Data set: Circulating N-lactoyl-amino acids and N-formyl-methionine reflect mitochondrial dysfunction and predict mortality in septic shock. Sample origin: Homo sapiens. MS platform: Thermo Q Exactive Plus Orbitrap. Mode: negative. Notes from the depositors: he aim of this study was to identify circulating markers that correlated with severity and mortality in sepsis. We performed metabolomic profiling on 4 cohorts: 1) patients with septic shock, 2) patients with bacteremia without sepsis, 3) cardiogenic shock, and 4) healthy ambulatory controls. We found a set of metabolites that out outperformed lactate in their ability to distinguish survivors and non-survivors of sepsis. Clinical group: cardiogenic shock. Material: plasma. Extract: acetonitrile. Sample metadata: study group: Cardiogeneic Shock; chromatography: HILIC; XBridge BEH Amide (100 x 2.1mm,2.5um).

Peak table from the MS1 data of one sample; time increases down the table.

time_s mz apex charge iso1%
136 511.257 2.8e4 - -
136 82.030 2.5e4 - -
136 167.022 2.4e4 - -
137 255.125 2.2e5 - -
137 331.131 1.6e5 - -
137 435.163 1.3e5 1 31
137 194.036 1.3e5 - -
137 113.036 1.2e5 - -
137 561.331 1.0e5 1 32
137 538.335 1.0e5 - -
137 88.292 8.2e4 - -
137 319.005 5.5e4 - -
137 715.315 5.4e4 - -
137 321.003 4.6e4 - -
137 147.030 3.8e4 - -
137 166.994 3.1e4 - -
137 582.342 2.8e4 - -
137 106.047 2.6e4 - -
139 454.172 1.8e5 1 28
139 480.310 1.7e5 1 27
139 124.040 1.2e5 - -
139 438.177 1.0e5 - -
139 729.310 9.7e4 - -
139 453.086 6.8e4 - -
139 194.032 5.5e4 - -
139 552.331 5.5e4 - -
139 370.136 3.9e4 - -
139 451.138 3.4e4 - -
140 578.347 6.2e5 - -
140 389.138 5.1e5 1 23
140 267.124 4.6e5 1 17
140 437.143 1.3e5 - -
140 78.595 1.1e5 - -
140 526.295 9.6e4 - -
140 183.028 7.4e4 - -
140 91.056 6.7e4 - -
140 457.172 5.5e4 - -
140 723.324 4.4e4 - -
140 596.357 3.4e4 - -
140 143.046 2.9e4 - -
140 303.233 2.7e4 - -
140 477.175 2.7e4 - -
141 500.279 5.8e5 1 28
141 196.050 1.7e5 - -
141 175.059 1.3e5 - -
141 152.012 1.3e5 - -
141 239.079 1.3e5 - -
141 540.331 7.1e4 - -
141 105.038 6.6e4 - -
141 375.143 6.4e4 - -
141 570.196 6.2e4 - -
141 411.120 5.9e4 - -
141 351.145 5.1e4 - -
141 580.326 3.8e4 - -
141 439.234 3.3e4 - -
141 498.263 2.5e4 - -
142 524.279 5.5e5 1 31
142 537.331 3.7e5 - -
142 228.161 1.4e5 1 15
142 556.326 1.2e5 1 40
142 438.137 9.1e4 - -
142 139.051 3.7e4 - -
142 298.031 2.9e4 - -
142 467.155 2.8e4 - -
142 256.060 2.7e4 - -
143 93.035 5.2e5 1 7
143 476.279 4.5e5 1 27
143 199.109 6.6e4 - -
143 530.302 5.0e4 - -
143 590.262 4.9e4 - -
143 241.075 4.0e4 - -
143 434.132 3.2e4 - -
143 116.973 3.1e4 - -
143 232.002 3.0e4 - -
143 409.237 3.0e4 - -
143 276.049 2.9e4 - -
143 100.986 2.9e4 - -
143 100.041 2.8e4 - -
143 689.378 2.6e4 - -
143 115.051 2.6e4 - -
143 123.009 2.5e4 - -
143 141.023 2.2e4 - -
145 389.100 5.8e5 1 18
145 478.295 2.7e5 1 27
145 216.028 2.5e5 1 12
145 279.024 1.1e5 - -
145 99.007 9.5e4 - -
145 127.001 9.1e4 - -
145 293.971 7.5e4 - -
145 275.056 6.5e4 - -
145 181.054 5.8e4 - -
145 411.082 5.2e4 - -
145 252.005 5.1e4 - -
145 176.984 4.6e4 - -
145 220.887 2.9e4 - -
145 223.020 2.6e4 - -
145 118.030 2.6e4 - -
145 272.169 2.4e4 - -
146 91.030 2.1e5 - -
146 257.042 9.0e4 - -
146 195.043 7.9e4 - -
146 309.056 5.5e4 - -
146 197.068 3.8e4 - -
146 306.073 3.3e4 - -
146 431.146 3.3e4 - -
146 229.145 3.1e4 - -
146 162.056 2.5e4 - -
147 134.895 3.2e5 - -
147 136.892 1.1e5 - -
147 510.982 7.2e4 - -
147 249.063 5.8e4 - -
147 349.111 5.1e4 - -
147 135.895 4.2e4 - -
147 156.999 2.5e4 - -
148 516.019 2.4e5 - -
148 141.031 2.3e4 - -
150 313.134 2.9e5 1 17
150 534.947 2.8e5 - -
150 532.949 2.6e5 - -
150 169.124 1.1e5 - -
150 451.080 4.6e4 - -
150 496.987 4.4e4 - -
150 263.044 4.0e4 - -
151 94.981 6.5e5 - -
151 343.023 5.0e5 1 10
151 648.076 3.2e5 1 30
151 96.970 1.8e5 - -
151 490.979 8.0e4 - -
151 85.066 7.8e4 - -
151 98.967 6.1e4 - -
152 489.000 3.7e5 1 21
152 255.631 3.2e5 2 36
152 807.191 2.5e5 1 43
152 172.958 2.3e5 - -
152 145.051 2.2e5 - -
152 475.005 2.2e5 1 20
152 452.279 2.1e5 1 22
152 823.186 2.0e5 1 46
152 272.995 1.4e5 - -
152 76.970 1.1e5 - -
152 227.068 1.1e5 - -
152 535.026 1.0e5 - -
152 164.002 8.7e4 - -
152 194.135 8.6e4 - -
152 358.997 5.7e4 - -
152 426.959 4.0e4 - -
153 328.162 6.0e5 2 40
153 119.017 3.0e5 - -
153 657.331 2.8e5 1 31
153 156.012 2.0e5 - -
153 512.269 1.9e5 1 27
153 229.082 1.8e5 - -
153 175.985 1.5e5 - -
153 213.087 1.5e5 - -
153 295.112 1.5e5 - -
153 151.034 1.4e5 - -
153 285.207 1.4e5 - -
153 100.787 1.3e5 - -
153 469.227 9.9e4 - -
153 171.067 9.8e4 - -
153 427.180 8.8e4 - -
153 179.035 8.4e4 - -
153 510.253 8.2e4 - -
153 265.145 7.5e4 - -
153 179.029 7.5e4 - -
153 247.544 7.5e4 - -
153 690.124 7.3e4 - -
153 102.020 6.7e4 - -
153 218.046 5.4e4 - -
153 181.087 4.9e4 - -
153 165.019 4.3e4 - -
153 227.093 4.2e4 - -
153 309.207 3.9e4 - -
153 95.981 3.7e4 - -
153 123.020 3.5e4 - -
155 206.082 6.6e5 1 13
155 163.034 5.4e5 1 7
155 127.026 5.0e5 - -
155 205.055 4.8e5 1 12
155 209.046 4.4e5 - -
155 133.041 4.3e5 - -
155 202.109 3.8e5 - -
155 319.140 2.8e5 1 17
155 230.013 2.6e5 - -
155 446.292 2.1e5 - -
155 275.104 2.0e5 - -
155 174.044 1.9e5 - -
155 275.036 1.7e5 - -
155 140.989 1.6e5 - -
155 218.031 1.6e5 - -
155 165.013 1.5e5 - -
155 103.015 1.5e5 - -
155 88.004 1.5e5 - -
155 74.025 1.4e5 - -
155 109.016 1.3e5 - -
155 175.098 1.3e5 - -
155 379.022 1.3e5 - -
155 117.929 1.2e5 - -
155 344.157 1.2e5 - -
155 246.076 1.2e5 - -
155 336.160 1.2e5 - -
155 243.064 1.1e5 - -
155 278.049 1.1e5 - -
155 150.002 9.8e4 - -
155 199.098 9.7e4 - -
155 173.036 9.7e4 - -
155 149.036 9.6e4 - -
155 265.052 9.6e4 - -
155 139.007 9.2e4 - -
155 449.311 9.2e4 - -
155 325.185 8.7e4 - -
155 234.046 8.5e4 - -
155 252.011 8.5e4 - -
155 106.059 8.4e4 - -
155 84.021 7.8e4 - -
155 122.007 7.8e4 - -
155 144.057 7.3e4 - -
155 108.032 7.1e4 - -
155 169.087 6.8e4 - -
155 181.009 6.4e4 - -
155 224.056 6.4e4 - -
155 108.022 6.3e4 - -
155 99.003 6.3e4 - -
155 112.023 5.8e4 - -
155 128.005 5.8e4 - -
155 164.018 5.6e4 - -
155 136.010 5.6e4 - -
155 187.061 5.5e4 - -
155 70.018 5.4e4 - -
155 161.036 4.6e4 - -
156 389.091 3.0e5 1 29
156 929.035 2.8e5 1 58
156 343.995 2.4e5 - -
156 217.084 2.1e5 - -
156 137.018 1.8e5 - -
156 469.172 1.7e5 - -
156 383.128 1.5e5 - -
156 440.147 1.4e5 - -
156 127.999 1.3e5 - -
156 263.078 1.3e5 - -
156 98.007 1.2e5 - -
156 295.028 1.2e5 - -
156 106.041 1.1e5 - -
156 929.536 9.8e4 2 165
156 199.007 9.8e4 - -
156 625.360 9.8e4 - -
156 283.191 9.6e4 - -
156 180.013 9.6e4 - -
156 96.960 9.3e4 - -
156 311.169 9.1e4 - -
156 552.948 9.1e4 - -
156 97.012 8.7e4 - -
156 296.617 7.4e4 - -
156 129.046 6.9e4 - -
156 243.078 6.7e4 - -
156 825.070 6.7e4 - -
156 234.059 6.4e4 - -
156 135.030 6.0e4 - -
156 221.083 6.0e4 - -
156 114.934 6.0e4 - -
156 216.034 5.8e4 - -
156 158.950 5.4e4 - -
156 134.025 5.3e4 - -
156 185.082 4.7e4 - -
157 327.096 4.9e5 1 18
157 655.134 4.8e5 1 46
157 77.683 3.4e5 - -
157 599.262 3.4e5 1 44
157 341.081 2.9e5 1 17
157 453.023 1.4e5 - -
157 189.113 1.3e5 - -
157 401.162 1.1e5 - -
157 132.970 1.1e5 - -
157 157.051 1.0e5 - -
157 115.945 1.0e5 - -
157 77.795 9.8e4 - -
157 241.085 8.2e4 - -
157 112.999 8.1e4 - -
157 77.682 7.9e4 - -
157 98.036 7.5e4 - -
157 168.025 7.4e4 - -
157 135.971 7.3e4 - -
157 305.161 7.3e4 - -
157 201.113 7.1e4 - -
157 918.044 7.0e4 2 91
157 317.124 6.8e4 - -
157 224.062 6.3e4 - -
157 181.051 6.0e4 - -
157 123.015 5.6e4 - -
157 321.234 5.5e4 - -
157 211.019 5.1e4 - -
157 104.038 4.9e4 - -
157 193.123 4.7e4 - -
157 97.030 4.5e4 - -
157 144.002 3.8e4 - -
158 721.106 4.9e5 1 37
158 423.141 3.6e5 1 20
158 448.307 3.2e5 - -
158 315.042 3.1e5 - -
158 180.034 2.1e5 - -
158 407.035 2.1e5 - -
158 214.145 1.7e5 - -
158 142.066 1.5e5 - -
158 429.161 1.3e5 - -
158 514.285 1.0e5 - -
158 238.078 9.2e4 - -
158 490.838 8.2e4 - -
158 197.068 7.9e4 - -
158 717.343 7.7e4 - -
158 295.062 7.4e4 - -
158 447.295 7.0e4 - -
158 737.079 6.8e4 - -
158 182.028 6.5e4 - -
158 143.035 6.3e4 - -
158 110.007 5.9e4 - -
158 315.072 5.5e4 - -
158 144.000 5.0e4 - -
158 297.171 4.8e4 - -
158 183.093 4.1e4 - -
159 103.004 4.7e5 - -
159 74.025 2.1e5 - -
159 232.028 2.0e5 - -
159 199.088 1.4e5 - -
159 116.035 1.4e5 - -
159 200.987 1.2e5 - -
159 268.029 1.1e5 - -
159 173.082 1.0e5 - -
159 194.906 9.9e4 - -
159 219.124 9.4e4 - -
159 507.223 8.3e4 - -
159 532.594 7.2e4 - -
159 122.801 7.2e4 - -
159 251.072 7.0e4 - -
159 84.176 5.8e4 - -
159 159.093 5.3e4 - -
159 126.042 4.8e4 - -
160 269.151 3.0e5 - -
160 92.023 1.2e5 - -
160 521.205 8.2e4 - -
160 343.070 7.5e4 - -
160 826.070 4.6e4 - -
160 221.067 4.4e4 - -
162 213.017 2.0e5 - -
162 616.259 1.9e5 - -
162 165.092 7.9e4 - -
162 186.056 5.8e4 - -
162 87.021 4.6e4 - -
162 919.543 4.5e4 - -
163 210.044 3.8e5 - -
163 336.120 8.5e4 - -
163 117.013 8.4e4 - -
163 245.147 8.3e4 - -
163 104.026 5.3e4 - -
163 197.032 4.9e4 - -
164 308.089 4.7e5 - -
164 87.036 2.1e5 - -
164 325.019 1.5e5 - -
164 90.047 8.2e4 - -
164 166.027 6.4e4 - -
164 135.020 5.1e4 - -
164 158.061 4.6e4 - -
164 467.130 4.2e4 - -
165 327.017 1.6e5 - -
165 136.052 6.6e4 - -
165 534.946 5.5e4 - -
165 967.206 4.4e4 - -
165 134.047 4.2e4 - -
165 323.020 3.9e4 - -
165 817.581 3.5e4 - -
165 89.043 3.0e4 - -
165 497.275 2.3e4 - -
166 615.256 4.8e5 - -
166 541.039 3.0e5 1 20
166 131.035 1.7e5 - -
166 257.079 1.7e5 - -
166 149.046 1.0e5 - -
166 544.049 9.9e4 - -
166 245.122 9.5e4 - -
166 90.022 8.5e4 - -
166 711.109 4.6e4 - -
166 515.251 4.4e4 - -
166 617.262 4.4e4 - -
166 825.185 3.6e4 - -
167 130.974 6.6e5 1 5
167 333.109 2.8e5 1 21
167 132.067 2.2e5 - -
167 227.087 1.2e5 - -
167 563.020 1.1e5 - -
167 122.976 1.0e5 - -
167 723.104 7.9e4 - -
167 140.989 7.2e4 - -
167 99.045 6.3e4 - -
167 265.057 5.4e4 - -
167 192.088 4.8e4 - -
167 532.950 4.4e4 - -
169 118.041 1.5e5 - -
169 117.015 9.8e4 - -
169 122.025 8.9e4 - -
169 154.062 5.4e4 - -
169 82.954 4.3e4 - -
